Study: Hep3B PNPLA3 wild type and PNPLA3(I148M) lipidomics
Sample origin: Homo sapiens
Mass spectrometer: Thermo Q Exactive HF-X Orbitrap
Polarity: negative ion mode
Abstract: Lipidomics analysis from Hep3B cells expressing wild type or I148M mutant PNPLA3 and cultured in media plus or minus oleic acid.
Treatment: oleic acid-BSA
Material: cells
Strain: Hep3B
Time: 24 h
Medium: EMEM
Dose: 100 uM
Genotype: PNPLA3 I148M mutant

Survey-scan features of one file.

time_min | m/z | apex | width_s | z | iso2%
15.24 | 271.2280 | 7.3e4 | 12 | - | -
15.24 | 727.6000 | 6.7e4 | 10 | 1 | -
15.24 | 906.6345 | 6.4e4 | 7 | 1 | -
15.24 | 733.5227 | 6.3e4 | 7 | 1 | -
15.24 | 761.6057 | 6.3e4 | 12 | - | -
15.24 | 311.2228 | 5.9e4 | 12 | - | -
15.24 | 796.4125 | 5.9e4 | 6 | - | -
15.24 | 348.9540 | 5.6e4 | 14 | - | -
15.24 | 588.8978 | 5.5e4 | 12 | - | -
15.24 | 1340.0699 | 5.5e4 | 4 | - | -
15.24 | 795.4123 | 5.3e4 | 5 | - | -
15.24 | 685.5888 | 5.0e4 | 9 | - | -
15.24 | 566.5598 | 4.9e4 | 11 | - | -
15.24 | 430.9294 | 4.8e4 | 11 | - | -
15.24 | 281.2487 | 4.8e4 | 12 | - | -
15.24 | 527.3380 | 4.7e4 | 10 | - | -
15.24 | 773.6420 | 4.7e4 | 12 | 1 | -
15.24 | 286.0268 | 4.6e4 | 11 | - | -
15.24 | 396.8910 | 4.3e4 | 9 | - | -
15.24 | 618.8514 | 4.2e4 | 10 | - | -
15.24 | 479.4472 | 3.8e4 | 13 | - | -
15.24 | 514.4543 | 3.8e4 | 11 | - | -
15.24 | 217.1121 | 3.7e4 | 15 | - | -
15.24 | 243.1962 | 3.7e4 | 14 | - | -
15.24 | 607.6034 | 3.6e4 | 7 | - | -
15.24 | 1030.8760 | 3.6e4 | 12 | - | -
15.24 | 794.4126 | 3.6e4 | 5 | - | -
15.24 | 525.4703 | 3.6e4 | 9 | - | -
15.25 | 702.5449 | 2.3e5 | 7 | 1 | -
15.25 | 329.0325 | 2.2e5 | 43 | - | -
15.25 | 848.6213 | 1.3e5 | 10 | 1 | -
15.25 | 864.5746 | 1.1e5 | 8 | 1 | 29
15.25 | 528.4700 | 8.6e4 | 13 | - | -
15.25 | 1007.8971 | 5.8e4 | 13 | - | -
15.25 | 462.8799 | 5.6e4 | 8 | - | -
15.25 | 247.8193 | 5.6e4 | 11 | - | -
15.25 | 530.8669 | 4.5e4 | 11 | - | -
15.25 | 471.4041 | 4.4e4 | 11 | - | -
15.25 | 534.8873 | 4.1e4 | 6 | - | -
15.25 | 624.8687 | 3.8e4 | 14 | - | -
15.25 | 569.5147 | 3.8e4 | 10 | - | -
15.25 | 506.9816 | 3.7e4 | 12 | 2 | -
15.27 | 1016.7260 | 2.5e5 | 6 | 1 | 27
15.27 | 826.5588 | 1.2e5 | 10 | 1 | -
15.27 | 283.1916 | 4.8e4 | 12 | - | -
15.27 | 679.5080 | 4.3e4 | 4 | - | -
15.27 | 1084.7123 | 4.2e4 | 4 | - | -
15.27 | 894.5462 | 4.2e4 | 10 | 1 | -
15.27 | 274.9768 | 4.2e4 | 33 | - | -
15.27 | 239.1287 | 3.9e4 | 22 | - | -
15.27 | 303.9134 | 3.8e4 | 39 | - | -
15.27 | 932.5624 | 3.7e4 | 7 | - | -
15.28 | 596.5626 | 1.8e5 | 7 | 1 | -
15.28 | 872.6386 | 1.0e5 | 24 | 1 | -
15.28 | 1357.8554 | 4.7e4 | 6 | 1 | -
15.28 | 857.6116 | 4.3e4 | 15 | - | -
15.30 | 777.5326 | 5.2e4 | 10 | - | -
15.31 | 890.5885 | 9.4e4 | 7 | 1 | -
15.31 | 796.5487 | 8.1e4 | 8 | - | -
15.31 | 1208.7880 | 6.0e4 | 5 | 1 | -
15.33 | 870.6711 | 1.6e5 | 7 | 1 | 12
15.33 | 1187.7507 | 9.9e4 | 12 | 1 | 31
15.34 | 1032.7211 | 1.5e5 | 6 | 1 | 31
15.34 | 869.6793 | 8.8e4 | 20 | - | -
15.34 | 664.5502 | 4.9e4 | 6 | - | -
15.34 | 359.0709 | 3.8e4 | 27 | - | -
15.36 | 820.5892 | 5.4e4 | 6 | - | -
15.36 | 275.0763 | 4.6e4 | 22 | - | -
15.36 | 227.9815 | 3.9e4 | 21 | - | -
15.39 | 1466.9096 | 1.9e5 | 7 | 1 | 49
15.41 | 859.5865 | 1.3e5 | 23 | - | -
15.41 | 820.6069 | 7.2e4 | 18 | - | -
15.41 | 839.6184 | 4.7e4 | 28 | 1 | -
15.41 | 314.1122 | 4.5e4 | 22 | - | -
15.42 | 430.0691 | 5.6e4 | 43 | - | -
15.42 | 248.9450 | 3.9e4 | 5 | - | -
15.46 | 846.5640 | 1.3e5 | 8 | 1 | 21
15.46 | 914.5507 | 5.4e4 | 8 | 1 | -
15.46 | 648.5936 | 4.3e4 | 6 | - | -
15.47 | 990.7104 | 1.9e5 | 7 | 1 | 23
15.47 | 762.6012 | 1.8e5 | 83 | - | -
15.47 | 1132.7716 | 5.8e4 | 9 | 1 | 47
15.47 | 1255.7721 | 4.1e4 | 8 | 1 | -
15.47 | 777.5482 | 3.9e4 | 14 | - | -
15.49 | 808.5867 | 1.9e5 | 7 | 1 | -
15.49 | 910.6548 | 1.2e5 | 20 | - | -
15.49 | 654.5602 | 1.2e5 | 8 | - | -
15.49 | 681.5792 | 1.1e5 | 8 | 1 | -
15.49 | 1246.7652 | 1.1e5 | 7 | 1 | 54
15.49 | 1437.8437 | 9.2e4 | 7 | 1 | 42
15.49 | 860.5901 | 8.8e4 | 23 | 1 | -
15.49 | 218.8775 | 5.6e4 | 30 | - | -
15.49 | 1314.7512 | 3.9e4 | 7 | 1 | -
15.50 | 1263.8306 | 1.3e5 | 7 | 1 | 31
15.50 | 618.5830 | 6.2e4 | 8 | 1 | -
15.50 | 230.9313 | 5.0e4 | 23 | - | -
15.50 | 944.7054 | 4.0e4 | 6 | - | -
15.50 | 840.6584 | 4.0e4 | 6 | - | -
15.52 | 234.9292 | 6.7e4 | 31 | - | -
15.53 | 271.0160 | 2.3e5 | 24 | - | -
15.55 | 890.6387 | 1.6e5 | 7 | 1 | -
15.55 | 1182.7730 | 9.1e4 | 7 | 1 | 25
15.55 | 868.6440 | 4.9e4 | 20 | - | -
15.55 | 1401.8826 | 4.5e4 | 8 | 1 | 53
15.55 | 297.0591 | 3.9e4 | 21 | - | -
15.55 | 1464.3334 | 3.9e4 | 6 | 1 | 82
15.55 | 612.5497 | 3.6e4 | 5 | - | -
15.56 | 212.9104 | 1.6e5 | 47 | - | -
15.56 | 592.5674 | 7.8e4 | 7 | 1 | -
15.58 | 628.5444 | 1.6e5 | 6 | 1 | 27
15.58 | 655.5633 | 1.4e5 | 8 | 1 | -
15.58 | 752.5504 | 6.5e4 | 6 | - | -
15.58 | 730.5760 | 5.4e4 | 9 | - | -
15.58 | 244.9005 | 4.6e4 | 38 | - | -
15.58 | 212.9644 | 3.8e4 | 21 | - | -
15.59 | 1425.8848 | 1.2e5 | 6 | 1 | 28
15.59 | 783.6414 | 4.4e4 | 9 | - | -
15.61 | 720.5896 | 4.0e4 | 22 | - | -
15.63 | 699.4970 | 8.2e4 | 79 | - | -
15.63 | 242.9945 | 3.7e4 | 25 | - | -
15.64 | 845.6693 | 2.1e5 | 11 | 1 | -
15.64 | 827.5981 | 6.5e4 | 4 | - | -
15.66 | 1154.7782 | 2.4e5 | 6 | 1 | 22
15.66 | 872.6173 | 2.4e5 | 6 | 1 | 20
15.66 | 1052.6927 | 1.1e5 | 5 | 1 | -
15.66 | 703.5908 | 7.7e4 | 11 | - | -
15.67 | 769.6227 | 3.2e5 | 7 | 1 | 13
15.67 | 1016.7255 | 2.3e5 | 6 | 1 | 23
15.67 | 866.6285 | 1.1e5 | 13 | - | -
15.67 | 810.6008 | 9.2e4 | 10 | - | -
15.69 | 776.6412 | 1.0e5 | 4 | - | -
15.69 | 215.1286 | 3.8e4 | 6 | - | -
15.69 | 498.1534 | 3.7e4 | 64 | - | -
15.69 | 745.5584 | 3.7e4 | 12 | - | -
15.70 | 652.5889 | 3.2e5 | 5 | 1 | -
15.70 | 764.6027 | 3.2e5 | 7 | 1 | -
15.70 | 892.6436 | 2.4e5 | 15 | 1 | 24
15.70 | 1062.6402 | 1.8e5 | 17 | - | -
15.70 | 808.6669 | 1.7e5 | 6 | 1 | -
15.70 | 1097.8597 | 1.0e5 | 17 | - | -
15.70 | 242.1758 | 5.9e4 | 28 | - | -
15.70 | 311.2229 | 5.8e4 | 5 | - | -
15.70 | 1259.5814 | 5.8e4 | 5 | - | -
15.72 | 693.6518 | 3.0e5 | 10 | - | -
15.72 | 720.5765 | 2.6e5 | 6 | 1 | -
15.72 | 696.6146 | 2.1e5 | 7 | 1 | -
15.72 | 761.6393 | 2.0e5 | 11 | - | -
15.72 | 731.6214 | 1.8e5 | 22 | - | -
15.72 | 1129.6241 | 1.5e5 | 18 | 1 | -
15.72 | 1007.8976 | 8.5e4 | 17 | - | -
15.72 | 583.5300 | 8.3e4 | 25 | - | -
15.72 | 754.5770 | 8.1e4 | 5 | - | -
15.72 | 829.5914 | 7.3e4 | 14 | - | -
15.72 | 1076.8863 | 6.9e4 | 14 | - | -
15.72 | 681.6138 | 6.1e4 | 17 | - | -
15.72 | 302.8287 | 5.6e4 | 11 | - | -
15.72 | 728.6026 | 4.4e4 | 6 | - | -
15.73 | 709.6461 | 2.9e5 | 21 | - | -
15.73 | 857.5775 | 2.2e5 | 14 | - | -
15.73 | 214.5167 | 1.4e5 | 23 | - | -
15.73 | 811.5815 | 1.3e5 | 18 | - | -
15.73 | 816.6123 | 1.3e5 | 26 | - | -
15.73 | 915.6339 | 1.1e5 | 13 | 1 | -
15.73 | 483.4420 | 9.6e4 | 14 | - | -
15.73 | 1010.6289 | 9.4e4 | 8 | - | -
15.73 | 592.5678 | 9.0e4 | 7 | - | -
15.73 | 650.5173 | 6.2e4 | 49 | - | -
15.73 | 239.0922 | 5.7e4 | 39 | - | -
15.75 | 1095.8537 | 2.9e5 | 13 | 1 | -
15.75 | 677.5449 | 2.4e5 | 59 | 1 | -
15.75 | 1055.6200 | 2.1e5 | 15 | 1 | -
15.75 | 971.6558 | 1.6e5 | 12 | 1 | 36
15.75 | 1738.3372 | 1.6e5 | 9 | 1 | 48
15.75 | 851.3933 | 7.4e4 | 5 | - | -
15.75 | 723.6257 | 7.2e4 | 9 | - | -
15.75 | 1163.7515 | 6.4e4 | 13 | - | -
15.75 | 1197.6115 | 6.2e4 | 22 | - | -
15.75 | 1063.6442 | 5.7e4 | 8 | - | -
15.75 | 1107.6298 | 5.6e4 | 7 | - | -
15.75 | 297.1621 | 5.2e4 | 28 | - | -
15.75 | 227.0922 | 5.0e4 | 42 | - | -
15.75 | 530.3100 | 4.6e4 | 8 | - | -
15.75 | 581.1383 | 3.6e4 | 10 | - | -
15.76 | 1061.6370 | 2.8e5 | 17 | - | -
15.76 | 847.6497 | 2.8e5 | 11 | 1 | 47
15.76 | 777.6348 | 2.7e5 | 42 | 1 | -
15.76 | 769.5721 | 2.3e5 | 14 | - | -
15.76 | 694.6548 | 1.6e5 | 10 | - | -
15.76 | 874.6666 | 1.5e5 | 13 | 1 | -
15.76 | 743.5956 | 1.3e5 | 20 | 1 | -
15.76 | 909.6892 | 1.2e5 | 14 | 1 | -
15.76 | 850.4054 | 1.2e5 | 6 | - | -
15.76 | 865.0408 | 1.2e5 | 12 | - | -
15.76 | 796.5871 | 1.1e5 | 9 | - | -
15.76 | 943.7117 | 9.9e4 | 17 | 1 | -
15.76 | 762.6411 | 9.8e4 | 9 | - | -
15.76 | 857.2309 | 8.7e4 | 15 | - | -
15.76 | 1075.8842 | 8.7e4 | 12 | - | -
15.76 | 1009.6232 | 8.6e4 | 15 | - | -
15.76 | 1039.6447 | 7.6e4 | 19 | - | -
15.76 | 214.4187 | 7.3e4 | 17 | - | -
15.76 | 1806.3243 | 6.8e4 | 9 | 1 | -
15.76 | 859.1432 | 6.3e4 | 14 | - | -
15.76 | 611.5618 | 6.2e4 | 15 | - | -
15.76 | 795.5902 | 6.1e4 | 14 | - | -
15.76 | 500.4384 | 6.1e4 | 23 | - | -
15.76 | 214.4245 | 5.8e4 | 18 | - | -
15.76 | 239.1286 | 4.2e4 | 11 | - | -
15.77 | 792.6137 | 1.9e5 | 19 | - | -
15.77 | 941.6378 | 1.7e5 | 14 | 1 | -
15.77 | 482.3356 | 8.9e4 | 17 | - | -
15.77 | 841.6259 | 7.4e4 | 12 | - | -
15.77 | 749.6025 | 7.0e4 | 6 | - | -
15.77 | 1078.6209 | 7.0e4 | 9 | - | -
15.77 | 211.0972 | 6.0e4 | 17 | - | -
15.77 | 214.6699 | 5.8e4 | 12 | - | -
15.77 | 727.5988 | 5.3e4 | 33 | - | -
15.77 | 409.3111 | 4.7e4 | 4 | - | -
15.77 | 791.6086 | 4.7e4 | 12 | - | -
15.79 | 649.5135 | 1.4e5 | 49 | - | -
15.79 | 710.6503 | 1.4e5 | 19 | - | -
15.79 | 702.5876 | 8.7e4 | 22 | - | -
15.79 | 1008.9009 | 6.4e4 | 24 | - | -
15.79 | 814.5628 | 4.8e4 | 20 | - | -
15.81 | 1123.6081 | 1.4e5 | 12 | - | -
15.81 | 812.5839 | 1.2e5 | 9 | - | -
15.81 | 983.8399 | 9.8e4 | 7 | 1 | -
15.81 | 908.5617 | 9.6e4 | 9 | - | -
15.81 | 236.1050 | 8.4e4 | 23 | - | -
15.81 | 657.4745 | 8.2e4 | 79 | - | -
15.81 | 539.5045 | 7.3e4 | 23 | - | -
15.81 | 1051.8269 | 7.2e4 | 9 | - | -
15.81 | 462.3224 | 6.8e4 | 14 | - | -
15.81 | 221.1543 | 6.5e4 | 19 | - | -
15.81 | 977.6771 | 6.4e4 | 19 | - | -
15.81 | 1191.5938 | 6.4e4 | 25 | - | -
15.81 | 280.9829 | 6.0e4 | 50 | - | -
15.81 | 230.9859 | 3.9e4 | 51 | - | -
15.82 | 934.5777 | 2.0e5 | 9 | 1 | -
15.82 | 481.3320 | 1.7e5 | 15 | - | -
15.82 | 1611.2764 | 1.7e5 | 7 | 1 | 73
15.82 | 859.6347 | 9.8e4 | 14 | - | -
15.82 | 912.5866 | 7.1e4 | 6 | - | -
15.82 | 485.4198 | 5.9e4 | 27 | - | -
15.82 | 513.4515 | 5.5e4 | 19 | - | -
15.82 | 861.5959 | 4.6e4 | 27 | - | -
15.82 | 541.4826 | 4.3e4 | 7 | - | -
15.84 | 473.2823 | 1.5e5 | 23 | 1 | -
15.84 | 1585.2611 | 8.5e4 | 6 | - | -
15.84 | 455.4105 | 5.9e4 | 25 | - | -
15.84 | 302.8300 | 4.5e4 | 27 | - | -
15.85 | 928.5609 | 1.1e5 | 7 | 1 | -
15.85 | 644.5981 | 7.8e4 | 5 | - | -
15.85 | 882.5630 | 7.0e4 | 5 | - | -
15.85 | 742.6323 | 6.6e4 | 74 | - | -
15.85 | 723.4981 | 6.5e4 | 24 | - | -
15.85 | 359.0709 | 6.1e4 | 17 | - | -
15.85 | 556.5011 | 5.9e4 | 7 | - | -
15.85 | 711.6525 | 5.5e4 | 8 | - | -
15.85 | 716.6167 | 5.5e4 | 18 | - | -
15.85 | 1129.7456 | 4.9e4 | 5 | - | -
15.87 | 1399.8657 | 2.5e5 | 5 | 1 | 38
15.87 | 846.6010 | 2.1e5 | 6 | 1 | -
15.87 | 691.5679 | 1.8e5 | 6 | 1 | -
15.87 | 1234.7646 | 1.8e5 | 6 | 1 | 36
15.87 | 738.5864 | 1.6e5 | 6 | 1 | -
15.87 | 701.5845 | 1.6e5 | 23 | - | -
15.87 | 367.2643 | 9.5e4 | 7 | - | -
15.87 | 1477.8758 | 7.9e4 | 5 | 1 | -
15.87 | 872.5647 | 5.5e4 | 9 | - | -
15.88 | 618.5830 | 1.8e5 | 6 | 1 | -
15.88 | 654.5602 | 1.6e5 | 5 | 1 | -
15.88 | 746.5715 | 1.4e5 | 6 | 1 | -
15.88 | 681.5792 | 1.4e5 | 5 | - | -
15.88 | 670.5995 | 7.6e4 | 6 | - | -
15.88 | 1120.7766 | 6.7e4 | 5 | 1 | -
15.88 | 215.1284 | 4.2e4 | 30 | - | -
15.90 | 248.9526 | 4.3e4 | 8 | - | -
15.91 | 896.6441 | 2.5e5 | 6 | 1 | -
15.91 | 818.6296 | 1.1e5 | 22 | 1 | -
15.91 | 782.6514 | 9.0e4 | 5 | - | -
15.92 | 1198.8047 | 1.9e5 | 6 | 1 | 23
15.92 | 825.6239 | 1.1e5 | 26 | 1 | -
15.92 | 313.2384 | 6.4e4 | 28 | - | -
15.92 | 803.5640 | 4.8e4 | 26 | - | -
15.94 | 285.2071 | 5.0e4 | 24 | - | -
15.94 | 893.6075 | 4.5e4 | 11 | - | -
15.96 | 786.5295 | 5.1e4 | 19 | - | -
15.96 | 593.5880 | 4.1e4 | 47 | - | -
15.97 | 1163.7507 | 6.7e4 | 17 | - | -
15.97 | 951.6763 | 5.8e4 | 14 | - | -
15.97 | 525.4897 | 3.9e4 | 22 | - | -
15.99 | 821.6312 | 8.4e4 | 13 | - | -
15.99 | 874.6307 | 7.3e4 | 6 | - | -
15.99 | 1644.3348 | 6.7e4 | 10 | 1 | 47
15.99 | 771.5763 | 5.9e4 | 11 | - | -
15.99 | 916.6019 | 5.5e4 | 5 | - | -
15.99 | 1097.5912 | 5.0e4 | 13 | - | -
15.99 | 780.5917 | 4.5e4 | 9 | - | -
15.99 | 889.6178 | 3.7e4 | 14 | - | -
16.00 | 868.6439 | 1.8e5 | 21 | 1 | -
16.00 | 961.6187 | 1.2e5 | 15 | 1 | -
16.00 | 928.6262 | 1.1e5 | 24 | 1 | -
16.00 | 955.6449 | 7.8e4 | 21 | - | -
16.00 | 831.7331 | 6.0e4 | 5 | - | -
16.00 | 909.5658 | 5.7e4 | 5 | - | -
16.00 | 996.6121 | 5.4e4 | 22 | - | -
16.01 | 742.5750 | 7.4e4 | 7 | - | -
16.01 | 945.6390 | 5.3e4 | 12 | 1 | -
16.01 | 1618.3184 | 4.6e4 | 9 | 1 | -
16.01 | 810.6011 | 3.8e4 | 6 | - | -
16.03 | 823.6300 | 4.5e4 | 6 | - | -
16.03 | 1192.7928 | 3.9e4 | 10 | - | -
16.03 | 700.4996 | 3.8e4 | 32 | - | -
16.04 | 967.6350 | 2.8e5 | 13 | 1 | 18
16.04 | 640.5888 | 1.2e5 | 6 | 1 | -
16.04 | 954.6424 | 9.5e4 | 20 | - | -
16.04 | 895.6630 | 6.7e4 | 27 | - | -
16.04 | 701.5091 | 4.2e4 | 58 | - | -
16.04 | 822.6365 | 3.7e4 | 13 | - | -
16.06 | 710.6280 | 1.8e5 | 4 | 1 | -
16.06 | 1035.6224 | 1.3e5 | 15 | 1 | -
16.06 | 708.5773 | 9.9e4 | 6 | 1 | -
16.06 | 1103.6100 | 9.2e4 | 9 | - | -
16.06 | 665.5919 | 7.8e4 | 6 | - | -
16.06 | 1029.6054 | 6.9e4 | 12 | 1 | -
16.06 | 818.5907 | 6.1e4 | 23 | 1 | -
16.06 | 1165.5795 | 4.3e4 | 13 | - | -
16.06 | 791.6111 | 3.8e4 | 28 | - | -
16.06 | 1022.6289 | 3.6e4 | 16 | - | -
16.07 | 778.6182 | 2.1e5 | 5 | 1 | -
16.07 | 834.6220 | 2.0e5 | 21 | 1 | -
16.07 | 1190.7698 | 5.8e4 | 23 | - | -
16.07 | 917.6955 | 3.6e4 | 13 | - | -
16.09 | 706.5799 | 2.8e5 | 11 | - | -
16.09 | 894.6599 | 1.3e5 | 19 | - | -
16.09 | 773.6439 | 7.0e4 | 18 | - | -
16.09 | 295.2277 | 3.7e4 | 39 | - | -
16.10 | 407.1686 | 7.4e4 | 55 | 1 | -
16.10 | 786.6025 | 5.9e4 | 11 | 1 | -
16.12 | 1004.7247 | 6.7e4 | 5 | 1 | -
16.12 | 848.6529 | 5.5e4 | 12 | - | -
16.12 | 1375.8440 | 4.6e4 | 5 | - | -
16.13 | 1337.8655 | 1.5e5 | 8 | 1 | 31
16.13 | 668.5764 | 1.2e5 | 5 | 1 | 31
16.13 | 695.5956 | 8.9e4 | 6 | - | -
16.13 | 1373.8424 | 6.6e4 | 5 | - | -
16.13 | 937.6744 | 6.2e4 | 19 | - | -
16.13 | 1519.8441 | 5.9e4 | 5 | 1 | -
16.13 | 1055.7324 | 5.8e4 | 11 | 1 | -
16.13 | 1538.3477 | 4.5e4 | 5 | 1 | 96
16.13 | 1468.8355 | 3.7e4 | 5 | - | -
16.13 | 1171.5973 | 3.6e4 | 16 | - | -
16.15 | 632.5990 | 8.8e4 | 6 | 1 | -
16.15 | 707.5830 | 7.0e4 | 13 | - | -
16.15 | 224.8799 | 6.8e4 | 24 | - | -
16.15 | 629.4429 | 6.3e4 | 47 | - | -
16.15 | 662.6091 | 5.9e4 | 6 | - | -
16.15 | 658.4777 | 4.0e4 | 38 | - | -
16.16 | 792.5865 | 1.3e5 | 6 | 1 | -
16.16 | 1150.7828 | 9.0e4 | 5 | 1 | -
16.16 | 958.5762 | 5.6e4 | 4 | - | -
16.16 | 595.3254 | 4.5e4 | 12 | - | -
16.16 | 462.3228 | 3.6e4 | 22 | - | -
16.18 | 854.6730 | 2.3e5 | 6 | 1 | 22
16.18 | 776.6028 | 1.6e5 | 5 | 1 | -
16.18 | 890.5886 | 1.3e5 | 6 | 1 | -
16.18 | 1264.7747 | 1.1e5 | 6 | 1 | 36
16.18 | 936.6711 | 1.0e5 | 21 | - | -
16.18 | 708.6150 | 9.7e4 | 6 | 1 | -
16.18 | 1076.8872 | 4.6e4 | 20 | - | -
16.19 | 922.6612 | 8.8e4 | 6 | 1 | -
16.19 | 1189.7661 | 8.1e4 | 24 | - | -
16.19 | 660.5944 | 5.3e4 | 5 | - | -
16.19 | 1332.7593 | 4.4e4 | 4 | - | -
16.21 | 1274.7963 | 2.4e5 | 5 | 1 | 26
16.21 | 1160.8054 | 6.8e4 | 7 | 1 | -
16.21 | 849.6200 | 5.1e4 | 5 | - | -
16.22 | 752.6027 | 7.5e4 | 5 | 1 | -
16.22 | 1342.7821 | 5.6e4 | 6 | 1 | -
16.22 | 1510.9364 | 5.5e4 | 6 | 1 | -
16.22 | 214.5180 | 5.2e4 | 10 | - | -
16.22 | 212.9644 | 3.7e4 | 36 | - | -
16.24 | 764.6028 | 1.8e5 | 7 | 1 | -
16.24 | 694.5985 | 4.8e4 | 5 | - | -
16.24 | 682.5908 | 4.6e4 | 4 | - | -
16.24 | 684.6157 | 3.7e4 | 7 | 1 | -
16.25 | 692.6201 | 3.0e5 | 6 | 1 | -
16.25 | 696.6153 | 1.1e5 | 6 | 1 | -
16.25 | 778.6399 | 7.7e4 | 19 | - | -
16.28 | 300.0965 | 1.3e5 | 32 | - | -
16.28 | 297.0590 | 3.8e4 | 32 | - | -
16.30 | 241.9960 | 1.1e5 | 24 | - | -
16.31 | 927.6748 | 1.8e5 | 16 | 1 | 16
16.31 | 868.6890 | 9.0e4 | 5 | 1 | -
16.31 | 995.6621 | 5.3e4 | 18 | 1 | -
16.31 | 708.5774 | 5.3e4 | 6 | - | -
16.31 | 669.5792 | 4.4e4 | 6 | - | -
16.33 | 704.6209 | 1.1e5 | 8 | 1 | -
16.33 | 486.9968 | 4.9e4 | 29 | - | -
